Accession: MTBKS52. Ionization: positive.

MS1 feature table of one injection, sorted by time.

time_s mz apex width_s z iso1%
98 104.107 1.4e1 3 - -
98 514.126 1.1e1 4 - -
99 148.060 1.4e1 3 - -
99 211.964 2.3e1 4 - -
99 117.934 1.8e1 7 - -
100 160.101 1.1e1 4 - -
100 124.047 3.2e1 9 - -
101 166.057 4.6e1 7 - -
102 141.959 4.9e1 12 - -
102 275.982 1.5e1 5 - -
102 182.076 2.0e1 6 - -
102 524.186 1.3e1 6 - -
103 121.061 1.8e1 5 - -
104 143.957 1.4e1 6 - -
104 141.955 5.5e1 4 - -
104 117.930 1.3e1 4 - -
105 130.963 2.3e1 10 - -
105 127.041 1.3e1 10 - -
106 128.952 2.7e1 7 - -
106 117.937 1.8e1 6 - -
108 141.958 4.7e1 9 - -
109 290.565 1.9e1 5 - -
109 172.059 1.2e1 2 - -
109 130.048 6.9e1 11 - -
109 644.161 3.3e1 4 - -
109 148.059 1.8e1 4 - -
110 323.078 5.3e1 3 - -
110 385.080 4.4e1 2 - -
110 538.122 3.2e1 3 - -
110 644.177 2.9e1 4 - -
110 688.115 1.4e1 3 - -
110 102.126 1.1e1 2 - -
112 229.153 7.3e1 3 - -
113 166.058 5.4e1 2 - -
113 298.560 3.5e1 6 - -
113 409.087 2.5e1 5 - -
113 667.069 2.3e1 3 - -
114 538.123 4.6e1 4 - -
114 189.951 4.5e1 4 - -
114 113.962 4.0e1 13 - -
114 241.154 5.2e1 4 - -
114 152.057 4.4e1 3 1 15
114 213.980 3.2e1 4 - -
115 219.050 1.5e1 5 - -
117 141.955 3.5e1 4 - -
117 169.013 2.9e1 5 - -
118 130.965 4.6e1 15 - -
119 229.151 3.6e1 3 - -
119 121.062 2.8e1 2 - -
120 141.959 4.4e1 6 - -
121 307.081 2.9e1 4 - -
121 702.134 2.4e1 3 - -
121 649.206 2.4e1 3 - -
122 116.071 2.0e1 6 - -
122 288.208 1.6e1 4 - -
124 307.076 1.8e1 5 - -
124 186.076 1.8e1 4 - -
125 186.953 2.3e1 4 - -
125 114.972 1.5e1 5 - -
125 115.968 1.2e1 5 - -
129 113.965 5.0e1 9 - -
130 111.018 1.2e1 11 - -
132 145.047 1.7e1 5 - -
132 478.086 1.5e1 5 - -
132 145.931 1.2e1 3 - -
132 145.926 1.1e1 6 - -
134 128.950 5.1e1 13 1 12
134 114.971 1.7e1 16 - -
134 166.084 1.2e1 3 - -
136 186.953 2.4e1 12 - -
136 160.078 2.3e1 3 - -
139 141.957 4.9e1 17 - -
139 128.951 4.4e1 25 - -
141 145.931 1.6e1 8 - -
141 156.965 1.1e1 4 - -
142 215.135 1.6e1 3 - -
143 113.964 5.6e1 71 - -
143 271.068 1.5e1 2 - -
144 217.155 3.6e1 3 - -
144 179.049 2.6e1 8 - -
146 322.089 1.1e1 5 - -
146 130.965 5.4e1 15 - -
146 121.083 2.4e1 3 - -
149 145.947 1.3e1 4 - -
150 443.157 1.7e1 3 - -
150 114.970 1.4e1 6 - -
151 112.959 1.2e1 8 - -
152 111.018 1.4e1 3 - -
152 111.979 1.2e1 4 - -
154 131.046 3.7e1 3 - -
154 338.101 2.8e1 4 - -
154 121.085 5.5e1 3 - -
154 131.050 2.4e1 4 - -
155 115.962 1.3e1 5 - -
156 137.058 4.9e1 3 - -
156 188.034 1.4e1 4 - -
156 452.166 1.7e1 4 - -
157 338.096 2.1e1 3 - -
158 368.097 6.1e1 3 - -
158 141.956 4.1e1 8 - -
